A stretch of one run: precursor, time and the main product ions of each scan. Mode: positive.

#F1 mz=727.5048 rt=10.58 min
```text
117.092(1)
173.153(3)
214.153(1)
231.192(1)
233.173(1)
371.239(1)
727.506(100)
```

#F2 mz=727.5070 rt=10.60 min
```text
115.112(2)
173.154(4)
185.134(1)
214.154(1)
231.193(1)
387.269(1)
727.506(100)
```

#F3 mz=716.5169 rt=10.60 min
```text
59.052(8)
115.074(7)
115.110(59)
117.091(21)
173.152(100)
174.157(14)
185.132(7)
231.196(28)
233.176(10)
289.232(5)
311.222(13)
369.262(17)
370.261(6)
371.234(12)
387.268(11)
427.303(12)
429.277(22)
430.285(7)
487.320(7)
543.389(7)
561.377(6)
601.431(5)
712.982(6)
```

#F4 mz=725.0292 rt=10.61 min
```text
115.112(69)
117.090(33)
157.125(19)
173.153(100)
174.154(19)
214.157(20)
231.200(30)
289.239(18)
311.216(22)
371.237(19)
427.301(19)
```

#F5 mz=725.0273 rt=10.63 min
```text
115.112(22)
117.090(30)
173.154(100)
175.134(24)
289.234(14)
369.261(21)
371.235(14)
679.459(16)
```

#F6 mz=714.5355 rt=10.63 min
```text
81.032(11)
115.111(47)
116.113(7)
117.090(19)
173.153(100)
174.153(7)
175.131(7)
185.133(12)
231.193(14)
233.173(7)
289.236(5)
311.222(9)
369.261(9)
370.262(7)
371.238(17)
387.271(9)
427.303(7)
429.278(15)
430.289(7)
445.313(7)
485.339(10)
487.326(10)
503.345(8)
543.388(9)
561.404(8)
601.428(9)
```

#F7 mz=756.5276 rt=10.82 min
```text
115.112(4)
173.152(6)
214.159(2)
231.195(2)
756.526(100)
```

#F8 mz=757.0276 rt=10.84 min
```text
115.110(1)
117.090(1)
173.153(4)
231.191(1)
430.283(1)
757.029(100)
```

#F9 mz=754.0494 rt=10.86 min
```text
115.108(42)
117.092(42)
173.153(100)
214.154(25)
231.193(44)
429.278(31)
```

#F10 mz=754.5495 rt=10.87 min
```text
115.113(49)
173.152(100)
```

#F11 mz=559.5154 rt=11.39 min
```text
559.422(5)
559.517(100)
```

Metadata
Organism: Mus musculus
MS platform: impact
Sample: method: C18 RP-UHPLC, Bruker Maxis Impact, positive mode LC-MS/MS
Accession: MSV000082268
